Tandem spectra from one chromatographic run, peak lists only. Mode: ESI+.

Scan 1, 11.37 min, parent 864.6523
mass/charge Height %
863.5867    2
864.4577    1
864.6555    100

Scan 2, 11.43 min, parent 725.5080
mass/charge Height %
137.1333    7
148.9978    100
167.0096    8
183.0419    5
469.2693    5
575.4922    9
577.5231    21
578.5222    15
597.4869    28
598.4903    20
599.5008    51
600.5048    27
601.5107    10
602.5218    6
603.5341    18
615.4955    5
722.4781    10
723.4915    34
723.6050    6
725.5071    63

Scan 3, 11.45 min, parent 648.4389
mass/charge Height %
337.1046    18
338.1093    4
467.3135    2
632.4293    2
648.4391    100

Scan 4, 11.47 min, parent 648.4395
mass/charge Height %
337.1052    21
417.2424    2
505.3336    2
648.4392    100

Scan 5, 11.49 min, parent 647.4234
mass/charge Height %
337.1060    37
389.2517    5
447.2932    7
505.3314    8
525.3416    5
591.3722    6
632.0840    6
632.4288    6
632.7553    7
647.4238    100

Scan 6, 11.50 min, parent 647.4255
mass/charge Height %
337.1045    21
380.2466    4
409.2667    4
438.2935    4
447.2923    4
467.3047    3
475.2836    4
505.3327    5
632.0875    4
632.4232    4
632.7584    5
633.0719    3
645.5145    4
647.4223    100

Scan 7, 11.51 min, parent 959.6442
mass/charge Height %
175.1322    3
233.1733    2
417.2502    3
475.2909    3
533.3375    4
591.3684    4
765.5016    4
957.6454    2
959.6391    100

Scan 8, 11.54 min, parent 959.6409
mass/charge Height %
200.1225    4
475.2890    4
533.3331    4
649.4092    5
824.5623    3
936.6215    4
939.6224    3
957.6714    4
959.6404    100

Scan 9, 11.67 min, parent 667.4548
mass/charge Height %
200.1251    90
481.3043    74
606.5427    87
646.9272    100
652.4330    75

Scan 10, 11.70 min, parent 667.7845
mass/charge Height %
200.1179    4
215.1456    3
647.4202    3
651.4371    6
651.7646    8
652.1086    7
652.4456    4
665.5331    3
667.7828    100

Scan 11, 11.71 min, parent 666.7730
mass/charge Height %
139.0752    3
246.1096    4
452.2851    3
651.4349    3
651.7748    5
666.7706    100

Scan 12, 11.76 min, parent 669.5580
mass/charge Height %
651.7639    6
652.1035    2
666.7697    45
667.1037    53
667.4479    90
667.5356    4
667.7843    100
667.9592    2
668.0254    2
669.5560    15

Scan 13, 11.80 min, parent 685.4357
mass/charge Height %
685.4362    100
685.5413    1

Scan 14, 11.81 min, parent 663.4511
mass/charge Height %
383.1352    7
384.1423    3
438.2865    3
439.2069    24
440.2103    9
495.2661    100
496.2713    36
497.2874    2
551.3276    87
552.3322    32
553.3384    4
607.3351    7
607.3898    48
608.3980    26
609.3937    3
651.7642    3
663.4536    24

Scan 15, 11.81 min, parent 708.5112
mass/charge Height %
135.9676    3
439.2046    6
495.2638    49
496.2715    19
497.2631    3
551.3265    75
552.3326    31
553.3401    7
607.3947    100
608.3473    4
608.3938    54
609.3944    9
663.4541    87
664.4576    40
665.4570    9
687.4828    4
705.4810    4
706.1303    3
706.4653    4

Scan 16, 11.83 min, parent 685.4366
mass/charge Height %
685.4364    100

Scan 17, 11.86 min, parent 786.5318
mass/charge Height %
123.0898    13
124.0876    100
125.0835    34
495.2673    7
551.3245    11
552.3140    3
552.3409    5
607.3884    12
608.3920    4
663.4498    7
664.4502    7

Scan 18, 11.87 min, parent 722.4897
mass/charge Height %
148.9975    23
439.2046    2
495.2684    5
496.2741    3
551.3337    5
575.4999    3
577.5187    7
595.4709    5
596.4756    2
597.4836    5
599.4987    7
600.5067    2
607.3870    7
608.3977    2
663.4547    6
664.4570    3
685.3376    3
685.4353    100
686.4403    28

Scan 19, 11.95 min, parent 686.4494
mass/charge Height %
423.7637    2
475.2787    3
559.5163    3
670.7815    4
671.1068    2
683.5338    3
684.5574    3
686.4502    100

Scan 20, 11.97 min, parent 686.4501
mass/charge Height %
157.1237    3
452.2802    3
559.5154    3
591.3723    3
670.7841    6
671.1205    7
671.4467    5
686.4527    100

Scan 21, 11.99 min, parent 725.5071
mass/charge Height %
148.9975    100
150.0005    5
167.0063    11
443.2539    6
461.2702    6
469.2729    8
575.5038    11
576.5036    7
577.5220    23
578.5225    15
596.4776    15
597.4836    36
598.4876    9
599.4995    30
600.5079    18
601.5109    6
685.4376    45
686.4453    24
687.4579    5
722.4803    12
723.4966    25
725.5070    54

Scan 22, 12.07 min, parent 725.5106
mass/charge Height %
123.1214    6
148.9989    100
150.0003    5
167.0087    11
265.2497    6
443.2601    7
575.5000    8
576.5084    6
577.5176    26
578.5271    17
596.4680    6
597.4857    19
599.4991    42
600.5059    12
601.5231    6
685.4376    30
686.4377    13
722.4816    7
722.5945    6
723.4987    17
723.5897    9
725.5095    51

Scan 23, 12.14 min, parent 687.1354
mass/charge Height %
615.5049    6
616.5018    8
685.4359    16
687.1355    100

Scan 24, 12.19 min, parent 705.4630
mass/charge Height %
365.1366    7
577.5161    10
591.3775    6
690.1264    9
690.4700    8
690.8012    7
702.5959    10
705.4629    100

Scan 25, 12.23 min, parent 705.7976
mass/charge Height %
423.2625    5
690.1334    6
690.4543    5
691.1387    4
702.6032    12
703.6078    7
705.7970    100

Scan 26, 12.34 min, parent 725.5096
mass/charge Height %
148.9969    100
167.0060    14
469.2721    6
575.4825    6
577.5198    24
578.5225    8
597.4872    18
598.4869    6
599.5017    41
600.5031    18
601.4963    5
603.5231    4
685.4492    16
686.4433    5
722.4813    9
723.4947    26
725.5078    64

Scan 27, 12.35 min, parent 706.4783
mass/charge Height %
365.1408    6
577.5221    5
703.6072    7
706.4819    100

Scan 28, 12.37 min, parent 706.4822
mass/charge Height %
577.5200    4
578.5177    5
706.4823    100

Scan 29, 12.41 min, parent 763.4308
mass/charge Height %
321.1854    5
323.2006    8
463.2248    7
465.2417    6
485.2057    10
487.2162    5
706.8180    4
761.4278    4
763.4313    100

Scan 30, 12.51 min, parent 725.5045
mass/charge Height %
148.9969    93
167.0083    6
443.2522    5
469.2724    9
568.3672    5
575.5107    7
577.5164    28
578.5268    16
596.4751    6
597.4820    15
598.4980    7
599.5029    41
600.4999    17
685.4315    14
706.1477    7
706.4828    6
709.4781    7
710.1578    7
722.4818    16
723.4908    28
725.4969    100

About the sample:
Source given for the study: food metagenome
Acquired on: maXis
Material: borage blue flower
Method: dilution 1x
Data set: GFOP - subsets - Qemistree
Repository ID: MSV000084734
